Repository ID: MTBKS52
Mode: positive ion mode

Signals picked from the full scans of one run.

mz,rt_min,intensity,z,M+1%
141.963,12.95,6.2e1,-,-
509.296,13.00,8.6e1,-,-
531.410,13.07,1.1e2,-,-
711.478,13.07,7.8e1,1,54
549.422,13.07,6.7e1,-,-
465.227,13.07,8.8e1,2,48
337.280,13.12,2.3e2,-,-
141.970,13.18,7.5e1,-,-
184.989,13.24,6.4e1,-,-
141.968,13.27,7.1e1,-,-
417.249,13.31,9.4e1,-,-
435.261,13.33,6.4e1,-,-
417.244,13.34,9.4e1,-,-
139.992,13.35,7.5e1,-,-
540.205,13.51,7.6e1,-,-
541.192,13.53,9.4e1,-,-
540.197,13.61,9.8e1,-,-
541.197,13.61,9.8e1,-,-
313.270,13.63,6.2e1,-,-
290.616,13.65,9.0e1,-,-
311.259,13.67,1.2e3,-,-
539.197,13.67,2.5e2,-,-
1023.462,13.67,6.3e1,-,-
465.267,13.68,6.0e2,1,28
270.101,13.68,1.4e2,-,-
302.983,13.68,1.2e2,-,-
947.532,13.68,6.7e1,-,-
271.101,13.68,6.3e1,-,-
447.257,13.69,4.5e2,1,23
965.546,13.69,4.2e2,1,45
1021.461,13.69,1.2e2,-,-
484.285,13.69,8.1e1,-,-
711.217,13.69,6.8e1,-,-
505.261,13.70,2.1e2,1,27
511.236,13.70,1.2e2,-,-
578.200,13.70,8.0e1,-,-
312.267,13.71,3.4e2,-,-
483.279,13.72,2.6e2,-,-
336.337,13.72,7.3e1,-,-
537.199,13.73,8.8e1,-,-
524.380,13.77,8.1e1,-,-
302.986,13.79,8.7e1,-,-
184.989,13.99,6.8e1,-,-
141.968,14.05,6.2e1,-,-
335.159,14.14,2.4e2,1,32
279.235,14.15,5.4e2,1,23
333.158,14.16,7.3e1,-,-
497.319,14.21,8.3e1,1,41
139.992,14.23,7.7e1,-,-
184.994,14.23,6.3e1,-,-
711.478,14.24,1.7e2,1,46
549.426,14.24,1.4e2,1,35
733.457,14.24,1.3e2,1,36
384.202,14.24,9.0e1,2,46
531.412,14.25,2.5e2,1,42
600.425,14.28,1.3e2,1,41
617.423,14.28,1.1e2,-,-
617.435,14.29,1.1e2,-,-
633.425,14.29,1.1e2,1,51
599.419,14.29,1.1e2,-,-
616.420,14.29,1.0e2,-,-
139.992,14.47,8.2e1,-,-
257.275,14.60,6.2e1,-,-
256.268,14.60,2.8e2,-,-
637.312,14.66,5.6e2,1,36
659.291,14.66,7.4e1,1,35
654.339,14.67,1.1e2,1,43
311.269,14.70,7.7e1,-,-
465.269,14.71,2.5e2,1,30
447.258,14.73,2.5e2,-,-
311.265,14.75,8.4e1,1,27
505.259,14.75,8.0e1,-,-
270.102,14.76,7.5e1,-,-
448.258,14.80,6.9e1,-,-
282.284,14.86,2.5e2,1,23
466.269,14.89,7.2e1,-,-
541.202,14.90,7.0e1,-,-
466.278,14.91,6.3e1,-,-
311.267,14.95,7.6e1,-,-
270.104,14.95,6.9e1,-,-
505.266,14.96,9.8e1,-,-
337.176,14.99,1.6e2,1,23
539.201,15.03,1.1e2,-,-
141.982,15.03,9.7e1,-,-
140.997,15.03,6.4e1,-,-
505.260,15.04,1.3e2,1,30
182.968,15.04,6.7e1,-,-
100.014,15.08,7.7e1,-,-
308.300,15.09,1.2e2,-,-
243.889,15.09,8.7e1,-,-
184.991,15.11,1.1e2,-,-
111.018,15.12,7.9e2,-,-
182.965,15.12,6.9e1,-,-
140.998,15.12,6.8e1,-,-
449.273,15.12,6.5e1,-,-
313.280,15.13,3.2e2,1,24
243.891,15.14,1.1e2,-,-
302.987,15.15,6.6e1,-,-
139.992,15.15,1.7e2,-,-
541.209,15.15,1.3e2,-,-
112.520,15.15,9.9e1,-,-
467.281,15.15,9.3e1,-,-
507.278,15.16,2.1e2,-,-
143.965,15.16,1.1e2,-,-
467.289,15.16,8.3e1,-,-
314.287,15.17,8.1e1,-,-
112.017,15.18,4.2e2,-,-
485.297,15.19,7.8e1,-,-
313.278,15.20,3.2e2,-,-
111.523,15.21,1.5e2,-,-
591.270,15.22,1.2e2,-,-
100.510,15.24,2.7e2,-,-
589.244,15.24,7.9e1,-,-
589.254,15.25,9.1e1,1,42
140.998,15.25,8.6e1,-,-
541.214,15.26,1.4e2,-,-
467.285,15.26,7.6e1,-,-
508.280,15.27,7.1e1,-,-
559.140,15.30,1.4e2,1,51
592.278,15.30,1.3e2,-,-
582.224,15.30,1.1e2,1,57
593.283,15.31,9.0e2,1,43
371.109,15.31,2.1e2,1,37
568.195,15.31,1.1e2,1,47
595.300,15.31,1.0e2,-,-
554.188,15.31,7.9e1,-,-
543.210,15.32,6.3e1,-,-
541.219,15.33,1.3e2,-,-
314.283,15.34,7.4e1,-,-
113.018,15.35,8.9e1,-,-
182.966,15.35,7.5e1,-,-
334.318,15.41,1.4e2,-,-
141.980,15.41,8.9e1,-,-
541.221,15.42,1.1e2,-,-
182.970,15.45,7.2e1,-,-
507.278,15.48,2.9e2,-,-
334.319,15.50,8.1e1,1,28
485.298,15.50,6.8e1,-,-
314.286,15.51,7.3e1,-,-
141.988,15.54,6.6e1,-,-
184.989,15.59,8.5e1,-,-
184.991,15.65,9.4e1,-,-
140.995,15.66,6.3e1,-,-
338.348,15.68,1.9e2,1,28
406.337,15.68,7.9e1,1,29
384.351,15.68,7.3e1,1,26
144.986,15.72,7.0e1,-,-
578.577,15.74,6.4e1,-,-
395.229,15.77,2.9e2,1,28
354.203,15.77,7.7e1,-,-
184.992,15.81,6.7e1,-,-
592.590,15.91,6.4e1,-,-
184.989,15.94,6.7e1,-,-
580.591,15.94,6.5e1,-,-
578.580,15.95,6.6e1,-,-
566.570,15.98,7.4e1,-,-
250.184,16.00,7.1e1,-,-
367.292,16.02,1.8e2,1,30
619.619,16.02,1.2e2,-,-
311.316,16.02,1.2e3,1,22
293.290,16.02,2.3e2,1,20
620.620,16.02,1.0e2,-,-
310.829,16.02,9.0e1,-,-
580.581,16.02,7.4e1,-,-
592.585,16.13,6.9e1,1,62
338.344,16.16,1.1e2,-,-
336.325,16.17,1.4e3,-,-
337.336,16.17,4.6e2,-,-
319.306,16.18,3.5e2,1,26
290.219,16.18,6.9e1,-,-
633.159,16.25,3.4e2,1,56
642.217,16.25,1.4e2,-,-
629.201,16.25,1.1e2,-,-
630.198,16.25,9.5e1,1,49
628.210,16.26,2.0e2,-,-
580.585,16.36,6.3e1,-,-
259.169,16.41,6.2e1,-,-
101.073,16.44,1.4e2,-,-
611.197,16.44,1.3e2,-,-
612.196,16.45,9.0e1,1,55
610.190,16.46,1.9e2,-,-
624.210,16.47,7.8e1,1,62
324.332,16.52,2.0e2,1,19
803.551,16.65,1.3e2,1,60
413.272,16.66,8.0e2,1,28
391.291,16.66,5.7e2,-,-
149.027,16.66,1.5e2,-,-
414.275,16.67,2.0e2,-,-
393.305,16.68,2.7e2,1,26
371.323,16.68,6.5e1,-,-
550.189,16.79,3.4e2,1,57
565.201,16.79,7.4e1,-,-
536.168,16.80,2.1e3,1,56
541.131,16.80,5.2e2,1,46
540.169,16.80,1.7e2,-,-
340.168,16.98,2.1e2,-,-
675.682,16.99,4.5e3,1,45
338.774,16.99,1.8e3,-,-
338.873,16.99,1.5e3,-,-
340.381,16.99,1.0e3,-,-
340.034,16.99,7.5e2,1,11
321.319,16.99,6.7e2,1,23
339.658,16.99,4.1e2,-,-
339.798,16.99,2.3e2,-,-
340.931,16.99,2.1e2,-,-
340.275,16.99,1.9e2,-,-
341.158,16.99,1.6e2,-,-
340.537,16.99,1.3e2,2,62
374.311,16.99,8.7e1,-,-
697.669,16.99,8.5e1,-,-
376.327,16.99,6.9e1,-,-
406.331,17.00,5.5e2,1,28
340.787,17.00,4.9e2,-,-
266.179,17.00,2.2e2,-,-
339.519,17.00,1.8e2,-,-
360.332,17.00,8.2e1,-,-
303.310,17.00,7.4e1,-,-
312.334,17.01,3.5e2,1,27
228.200,17.01,2.5e2,1,18
284.191,17.01,9.0e1,-,-
226.190,17.01,8.3e1,-,-
649.667,17.01,7.0e1,-,-
250.183,17.02,2.9e2,-,-
566.571,17.12,6.8e1,-,-
594.603,17.12,6.5e1,-,-
708.523,17.12,6.4e1,-,-
606.600,17.13,6.4e1,-,-
750.532,17.14,1.3e2,1,58
764.550,17.15,7.0e1,1,68
684.210,17.17,1.8e2,1,66
698.231,17.18,1.3e2,-,-
700.227,17.18,8.0e1,1,52
699.225,17.19,8.5e1,-,-
592.584,17.20,7.0e1,-,-
646.644,17.23,6.2e1,-,-
578.571,17.28,6.6e1,-,-
622.631,17.28,6.6e1,1,42
620.612,17.30,6.4e1,-,-
338.346,17.31,1.3e2,-,-
606.598,17.34,6.7e1,-,-
608.623,17.39,6.2e1,-,-
608.615,17.50,7.0e1,-,-
566.565,17.53,6.6e1,-,-
781.201,17.60,1.6e2,1,77
226.958,17.62,1.4e2,-,-
158.970,17.63,7.1e1,-,-
580.583,17.63,6.3e1,-,-
620.614,17.64,7.2e1,-,-
430.922,17.65,6.5e1,-,-
610.633,17.67,6.4e1,-,-
594.601,17.69,6.8e1,-,-
580.591,17.69,6.3e1,-,-
634.629,17.70,6.8e1,-,-
606.607,17.74,6.6e1,-,-
338.355,17.74,6.3e1,-,-
552.555,17.78,6.6e1,-,-
146.984,17.79,2.1e2,-,-
103.959,17.79,1.3e2,-,-
490.822,17.81,6.4e2,1,31
453.790,17.81,6.2e2,-,-
454.799,17.81,9.6e1,-,-
184.988,17.82,4.1e2,-,-
139.990,17.82,3.5e2,-,-
140.998,17.82,2.2e2,-,-
102.510,17.82,1.2e2,-,-
313.280,17.82,1.1e2,-,-
270.893,17.83,1.3e2,-,-
111.019,17.83,6.7e2,-,-
303.888,17.83,1.5e2,-,-
243.892,17.83,9.5e1,-,-
128.956,17.84,1.6e2,-,-
201.012,17.84,1.0e2,-,-
282.916,17.84,9.1e1,-,-
241.888,17.89,3.8e2,1,28
213.896,17.89,7.5e1,-,-
131.933,17.89,9.9e1,-,-
199.984,17.90,8.6e1,-,-
158.964,17.92,3.7e2,-,-
303.889,17.92,1.0e2,-,-
275.893,17.92,6.7e1,-,-
139.973,17.94,8.4e1,-,-
110.020,17.94,2.1e2,-,-
154.997,17.94,2.0e2,-,-
182.987,17.95,2.3e2,-,-
130.970,17.95,2.0e2,-,-
111.979,17.96,1.1e2,-,-
258.892,17.97,1.9e2,-,-
147.972,17.97,6.3e1,-,-
142.964,18.00,7.5e1,-,-
142.965,18.00,8.7e1,-,-
141.958,18.02,6.8e2,-,-
408.798,18.02,9.1e1,-,-
139.968,18.02,7.5e1,-,-
113.963,18.08,5.6e2,-,-
287.896,18.09,1.2e2,-,-
246.867,18.10,1.8e2,-,-
159.972,18.10,8.4e1,1,13
363.796,18.12,8.3e1,-,-
139.969,18.14,8.0e1,-,-
